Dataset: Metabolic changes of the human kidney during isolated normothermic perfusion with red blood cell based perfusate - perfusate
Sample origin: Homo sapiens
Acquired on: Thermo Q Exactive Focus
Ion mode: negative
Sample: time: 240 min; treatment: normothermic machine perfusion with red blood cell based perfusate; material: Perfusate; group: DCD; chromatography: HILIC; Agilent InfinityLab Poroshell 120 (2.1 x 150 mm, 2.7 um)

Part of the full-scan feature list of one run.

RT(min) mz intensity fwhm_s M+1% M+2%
1.58 304.078 5.7e4 13 - -
1.58 123.027 4.7e4 13 - -
1.58 117.019 4.7e4 17 - -
1.58 169.025 4.6e4 9 - -
1.58 172.098 3.7e4 9 - -
1.58 226.801 3.5e4 13 - -
1.58 137.035 1.2e5 17 - -
1.58 159.869 9.2e4 14 - -
1.58 125.900 8.7e4 8 - -
1.58 179.918 8.3e4 16 - -
1.58 85.029 6.0e4 25 - -
1.58 224.803 4.9e4 14 - -
1.58 83.025 4.5e4 14 - -
1.58 127.897 4.0e4 9 - -
1.58 145.098 4.0e4 11 - -
1.58 143.915 2.8e4 15 - -
1.59 143.021 6.6e4 18 - -
1.59 147.946 5.5e4 11 - -
1.59 235.953 4.3e4 12 - -
1.59 368.081 1.5e5 15 15 -
1.59 428.103 7.8e4 15 - -
1.59 392.042 3.2e4 12 - -
1.61 201.822 5.5e4 9 - -
1.61 181.917 4.2e4 9 - -
1.61 130.087 1.0e5 28 - -
1.61 254.961 3.4e4 13 - -
1.62 178.815 2.2e5 12 - -
1.62 332.084 9.1e4 21 - -
1.62 199.824 4.6e4 8 - -
1.62 148.906 4.2e4 10 - -
1.63 121.039 1.0e5 26 - -
1.63 113.097 8.9e4 8 - -
1.63 160.914 4.4e4 14 - -
1.63 165.092 3.0e4 8 - -
1.63 111.000 3.2e4 22 - -
1.64 129.019 1.7e5 24 - -
1.64 123.989 6.5e4 18 - -
1.64 113.024 2.9e4 16 - -
1.65 159.102 1.4e5 9 - -
1.65 140.919 6.2e4 14 - -
1.65 438.138 5.2e4 7 - -
1.65 116.072 4.6e4 24 - -
1.65 188.075 4.4e4 8 - -
1.65 143.035 4.2e4 20 - -
1.65 114.020 4.0e4 16 - -
1.65 157.914 3.7e4 15 - -
1.65 197.031 3.2e4 8 - -
1.65 154.916 3.0e4 14 - -
1.65 262.005 2.9e4 12 - -
1.65 103.040 1.5e5 18 - -
1.65 101.024 1.3e5 19 - -
1.65 223.020 6.0e4 15 - -
1.65 125.900 5.4e4 6 - -
1.65 145.087 3.7e4 15 - -
1.65 153.992 3.3e4 24 - -
1.66 176.817 1.3e5 12 - -
1.66 180.999 4.6e4 14 - -
1.66 101.981 3.3e4 13 - -
1.66 127.001 2.2e5 20 - -
1.66 180.813 1.0e5 11 - -
1.66 142.917 6.9e4 15 - -
1.66 232.979 4.3e4 14 - -
1.66 143.991 3.0e4 13 - -
1.67 156.991 2.4e5 23 - -
1.67 113.022 1.3e5 15 - -
1.67 92.034 7.2e4 32 - -
1.67 156.912 3.2e4 15 - -
1.70 360.115 8.5e4 18 - -
1.70 181.009 6.7e4 14 - -
1.70 168.999 6.4e4 7 - -
1.70 119.000 3.3e4 14 - -
1.70 111.020 1.0e5 139 - -
1.70 131.071 8.0e4 9 - -
1.70 135.047 6.1e4 18 - -
1.70 105.019 5.9e4 15 - -
1.70 217.878 3.5e4 12 - -
1.71 174.059 1.2e5 5 - -
1.71 242.176 4.1e4 8 - -
1.71 300.094 4.0e4 13 - -
1.71 211.059 3.1e4 11 - -
1.72 127.040 8.7e4 9 - -
1.72 117.056 5.3e4 17 - -
1.72 190.859 9.9e4 6 - -
1.72 125.900 6.0e4 9 - -
1.74 192.856 7.1e4 7 - -
1.74 147.005 3.7e4 17 - -
1.74 344.037 6.3e4 7 - -
1.74 247.892 4.6e4 4 - -
1.74 208.935 3.8e4 9 - -
1.74 163.008 3.5e4 28 - -
1.75 218.876 2.7e5 5 - -
1.75 169.834 2.0e5 10 - -
1.75 214.022 1.2e5 10 - -
1.75 220.873 7.9e4 5 - -
1.75 213.784 3.2e4 8 - -
1.75 404.058 2.8e4 6 - -
1.76 167.837 1.4e5 11 - -
1.76 145.865 3.5e4 3 - -
1.76 136.863 1.6e5 16 - -
1.77 193.854 2.2e5 7 - -
1.77 171.831 9.2e4 11 - -
1.78 180.842 7.0e4 14 - -
1.78 143.868 5.4e4 7 - -
1.78 195.851 4.8e4 7 - -
1.78 235.809 4.3e4 7 - -
1.78 243.135 3.6e4 19 - -
1.78 233.811 3.3e4 7 - -
1.78 209.949 3.0e4 7 - -
1.80 178.844 7.5e4 14 - -
1.80 229.119 6.6e4 9 - -
1.80 180.078 4.2e4 15 - -
1.83 206.792 2.8e4 9 - -
1.83 155.865 6.1e4 8 - -
1.83 194.093 5.0e4 12 - -
1.83 192.078 3.6e4 17 - -
1.83 134.080 3.1e4 14 - -
1.84 208.789 4.0e4 9 - -
1.86 153.868 9.3e4 8 - -
1.86 138.890 8.0e4 9 - -
1.86 215.138 4.1e4 29 - -
1.86 134.852 3.9e4 5 - -
1.86 125.900 3.6e4 3 - -
1.86 333.131 2.9e4 18 - -
1.89 148.096 1.0e5 10 - -
1.89 210.088 1.3e5 11 - -
1.89 158.956 8.8e4 11 - -
1.89 163.896 7.8e4 9 - -
1.89 165.894 7.4e4 10 - -
1.89 208.921 5.8e4 9 - -
1.89 177.905 4.3e4 13 - -
1.89 319.152 4.1e4 21 - -
1.89 156.012 3.3e4 27 - -
1.89 131.062 3.0e4 18 - -
1.90 121.944 1.7e5 17 - -
1.90 179.902 3.8e4 14 - -
1.90 209.130 3.0e4 12 - -
1.90 151.043 1.4e5 32 - -
1.90 407.033 5.4e4 12 - -
1.90 217.854 5.3e4 8 - -
1.90 463.045 3.1e4 8 - -
1.91 216.854 2.2e5 8 - -
1.91 336.071 1.1e5 10 - -
1.91 199.035 6.7e4 11 - -
1.91 105.019 5.2e4 17 - -
1.91 133.923 3.2e4 6 - -
1.91 234.986 3.2e4 5 - -
1.92 124.984 1.0e5 12 - -
1.92 404.014 1.0e5 10 25 -
1.92 152.939 7.8e4 8 - -
1.92 254.997 5.8e4 11 - -
1.92 232.979 5.7e4 6 - -
1.92 338.067 4.7e4 10 - -
1.92 186.973 4.3e4 5 - -
1.92 368.082 3.7e4 6 - -
1.92 254.961 3.5e4 4 - -
1.92 154.936 2.9e4 7 - -
1.92 131.944 1.6e5 7 - -
1.92 100.933 1.4e5 8 - -
1.92 128.950 8.6e4 6 - -
1.92 113.926 7.6e4 8 - -
1.92 154.947 5.2e4 8 - -
1.92 95.980 4.7e4 8 - -
1.92 173.957 3.5e4 7 - -
1.92 404.058 3.3e4 6 - -
1.92 144.967 2.7e4 6 - -
1.93 174.887 1.4e5 11 - -
1.93 156.999 1.3e5 6 - -
1.93 176.983 1.3e5 6 - -
1.93 118.933 1.1e5 8 - -
1.93 201.906 5.1e4 13 - -
1.93 176.884 4.8e4 10 - -
1.93 136.991 4.3e4 8 - -
1.93 212.002 4.0e4 4 - -
1.93 76.970 3.9e4 8 - -
1.93 150.075 3.4e4 33 - -
1.93 208.106 2.8e4 2 - -
1.94 156.005 1.1e5 8 - -
1.94 230.013 3.0e4 4 - -
1.94 122.976 2.8e4 7 - -
1.94 280.070 4.6e4 10 - -
1.95 157.006 6.8e4 7 - -
1.95 340.203 5.7e4 8 - -
1.95 185.049 5.3e4 7 - -
1.95 158.049 1.8e5 8 - -
1.95 166.022 1.1e5 34 - -
1.95 239.129 1.1e5 6 18 -
1.95 180.034 6.6e4 7 - -
1.95 140.986 6.6e4 11 - -
1.95 223.020 6.3e4 6 - -
1.95 99.926 5.3e4 10 - -
1.95 249.099 4.3e4 7 - -
1.95 116.895 3.8e4 7 - -
1.95 253.111 3.7e4 8 - -
1.95 150.002 3.4e4 15 - -
1.96 120.035 1.2e5 8 - -
1.96 118.969 9.9e4 10 - -
1.96 199.064 6.9e4 8 - -
1.96 96.977 3.0e4 8 - -
1.97 256.994 7.5e4 11 - -
1.97 207.012 5.2e4 7 - -
1.97 194.049 4.6e4 8 - -
1.97 428.103 4.2e4 5 - -
1.97 229.020 3.9e4 7 - -
1.97 223.083 3.0e4 7 - -
1.97 205.160 1.6e5 24 - -
1.97 193.087 1.2e5 4 - -
1.97 267.078 3.7e4 4 - -
1.97 173.990 3.5e4 7 - -
1.98 119.976 3.2e4 11 - -
1.98 171.008 3.6e4 8 - -
1.98 192.034 3.2e4 6 - -
1.98 135.047 2.9e4 2 - -
1.99 222.080 2.0e5 8 - -
1.99 309.280 1.4e5 3 - -
1.99 363.251 7.5e4 3 - -
1.99 381.374 6.6e4 4 - -
1.99 353.342 4.3e4 4 - -
1.99 88.004 3.7e4 8 - -
2.00 303.233 2.4e5 3 24 -
2.00 367.358 1.4e5 4 27 -
2.00 343.266 1.0e5 3 - -
2.00 215.033 9.4e4 9 - -
2.00 307.264 7.0e4 3 - -
2.00 305.248 6.2e4 2 - -
2.00 160.046 5.9e4 7 - -
2.00 270.088 5.5e4 8 - -
2.00 353.200 4.0e4 7 - -
2.00 250.112 3.7e4 7 - -
2.00 339.207 3.6e4 1 - -
2.00 202.997 3.4e4 5 - -
2.00 186.044 2.9e4 6 - -
2.00 207.139 2.8e4 4 - -
2.00 339.199 2.6e5 8 - -
2.00 156.996 2.5e5 5 - -
2.00 365.267 2.1e5 3 24 -
2.00 343.285 1.9e5 2 - -
2.00 297.153 1.8e5 8 19 -
2.00 341.222 1.7e5 2 - -
2.00 213.964 1.6e5 8 - -
2.00 137.024 1.2e5 3 - -
2.00 236.096 1.2e5 8 - -
2.00 315.209 1.1e5 2 - -
2.00 171.012 1.1e5 5 - -
2.00 94.990 9.9e4 8 - -
2.00 375.221 9.9e4 2 - -
2.00 327.233 9.5e4 2 - -
2.00 344.286 9.2e4 2 - -
2.00 309.174 8.7e4 8 - -
2.00 297.279 8.5e4 3 - -
2.00 329.922 8.2e4 11 - -
2.00 329.270 8.0e4 2 - -
2.00 339.326 8.0e4 4 - -
2.00 567.535 7.5e4 2 - -
2.00 570.350 7.1e4 2 - -
2.00 295.264 7.0e4 2 - -
2.00 341.269 6.9e4 4 - -
2.00 395.389 6.3e4 4 - -
2.00 233.918 5.9e4 14 - -
2.00 332.174 5.1e4 2 - -
2.00 179.056 4.7e4 10 - -
2.00 258.921 4.0e4 5 - -
2.00 217.030 3.6e4 9 - -
2.00 99.973 3.5e4 10 - -
2.00 199.134 3.5e4 12 - -
2.00 331.264 3.5e4 3 - -
2.00 160.061 3.3e4 29 - -
2.00 403.334 2.9e4 2 - -
2.01 313.191 2.6e5 2 19 30
2.01 124.991 1.9e5 8 - -
2.01 539.504 1.9e5 1 40 -
2.01 315.041 1.2e5 8 - -
2.01 542.318 1.1e5 2 - -
2.01 97.965 1.0e5 11 - -
2.01 331.919 8.3e4 12 - -
2.01 349.205 8.0e4 2 - -
2.01 277.217 8.0e4 2 - -
2.01 343.219 7.9e4 2 - -
2.01 197.060 7.5e4 7 - -
2.01 197.038 7.0e4 11 - -
2.01 289.194 6.9e4 2 - -
2.01 537.489 6.7e4 1 - -
2.01 365.237 6.4e4 2 - -
2.01 268.801 5.7e4 20 - -
2.01 378.312 5.3e4 2 - -
2.01 179.083 4.0e4 2 - -
2.01 218.991 4.0e4 4 - -
2.01 133.992 3.9e4 5 - -
2.01 295.108 3.8e4 5 - -
2.01 252.127 3.4e4 5 - -
2.01 278.073 3.4e4 10 - -
2.01 192.990 3.2e4 7 - -
2.01 409.178 3.1e4 2 - -
2.01 280.992 1.7e5 2 - -
2.01 239.202 1.7e5 2 - -
2.01 510.611 1.5e5 2 - -
2.01 511.473 1.3e5 2 - -
2.01 301.238 1.1e5 2 - -
2.01 152.002 8.0e4 3 - -
2.01 169.064 7.8e4 8 - -
2.01 225.069 7.6e4 3 - -
2.01 337.205 7.1e4 2 - -
2.01 110.976 5.4e4 8 - -
2.01 279.994 5.3e4 2 - -
2.01 214.047 5.1e4 4 - -
2.01 187.028 5.0e4 2 - -
2.01 246.075 4.7e4 2 - -
2.01 270.798 4.5e4 15 - -
2.01 302.984 4.3e4 1 - -
2.01 162.893 3.6e4 8 - -
2.01 285.134 3.2e4 2 - -
2.01 143.022 2.9e4 14 - -
2.02 223.098 2.4e5 2 - -
2.02 349.352 2.3e5 2 - -
2.02 327.254 1.9e5 3 15 -
2.02 336.374 1.6e5 2 - -
2.02 313.386 1.6e5 2 - -
2.02 213.186 1.5e5 3 - -
2.02 225.186 1.5e5 3 - -
2.02 272.063 1.4e5 10 - -
2.02 292.344 1.2e5 2 - -
2.02 313.070 1.2e5 2 - -
2.02 187.097 1.1e5 3 - -
2.02 312.330 1.1e5 2 - -
2.02 251.352 8.4e4 2 - -
2.02 187.051 8.1e4 3 - -
2.02 229.058 7.8e4 3 - -
2.02 338.961 7.6e4 2 - -
2.02 300.376 7.6e4 2 - -
2.02 289.341 7.4e4 2 - -
2.02 340.958 5.3e4 1 - -
2.02 173.082 5.2e4 4 - -
2.02 131.957 5.1e4 9 - -
2.02 425.364 4.6e4 3 - -
2.02 202.960 3.9e4 11 - -
2.02 313.238 3.7e4 3 - -
2.02 287.222 3.6e4 2 - -
2.02 247.990 3.0e4 13 - -
2.03 152.884 2.3e5 14 - -
2.03 326.048 7.8e4 9 - -
2.03 384.007 6.1e4 4 - -
2.03 238.343 5.9e4 2 - -
2.03 99.962 4.1e4 11 - -
2.03 397.333 4.0e4 2 - -
2.03 167.108 4.0e4 4 - -
2.03 150.886 2.4e5 14 - -
2.03 96.922 1.8e5 126 - -
2.03 297.243 1.6e5 3 17 -
2.03 185.155 1.6e5 3 - -
2.03 108.902 1.1e5 14 - -
2.03 154.881 7.9e4 16 - -
2.03 210.842 7.8e4 18 - -
2.03 437.972 7.4e4 8 - -
2.03 110.899 7.3e4 11 - -
2.03 248.080 6.5e4 2 - -
2.03 231.921 5.5e4 12 - -
2.03 157.976 4.7e4 6 - -
2.03 212.839 4.7e4 16 - -
2.03 258.991 4.4e4 11 - -
2.03 119.980 4.4e4 7 - -
2.03 123.022 4.3e4 16 - -
2.03 279.961 4.2e4 3 - -
2.03 266.804 4.1e4 18 - -
2.03 225.062 3.8e4 9 - -
2.03 226.966 3.7e4 8 - -
2.03 463.045 3.6e4 3 - -
2.03 222.315 3.5e4 2 - -
2.03 235.915 3.1e4 15 - -
2.03 441.966 3.1e4 5 - -
2.03 299.222 3.0e4 2 - -
2.03 167.071 3.0e4 2 - -
2.04 116.004 2.4e5 128 - -
2.04 118.001 1.5e5 128 - -
2.04 145.051 1.1e5 4 - -
2.04 439.969 8.0e4 4 - -
2.04 208.845 6.8e4 14 - -
2.04 183.139 6.1e4 3 - -
2.04 228.963 6.1e4 6 - -
2.04 241.012 5.1e4 5 - -
2.04 163.040 4.2e4 4 - -
2.04 369.301 3.3e4 1 - -
2.04 197.154 2.9e4 3 - -
2.04 169.123 6.5e4 5 - -
2.04 299.259 5.7e4 3 - -
2.04 269.212 5.4e4 4 - -
2.04 194.093 4.2e4 34 - -
2.04 126.905 3.7e4 46 - -
2.04 141.924 3.1e4 12 - -
2.05 217.144 8.8e4 4 - -
2.05 135.093 6.3e4 54 - -
2.05 116.010 5.5e4 58 - -
2.05 249.113 5.3e4 3 - -
2.05 178.844 3.2e4 4 - -
2.05 201.149 2.8e4 3 - -
2.06 271.228 6.3e4 5 - -
2.06 153.092 4.6e4 3 - -
2.06 235.120 4.3e4 30 - -
2.06 191.108 3.5e4 8 - -
2.06 201.983 3.4e4 21 - -
2.06 180.842 3.3e4 5 - -
2.06 356.171 9.5e4 4 - -
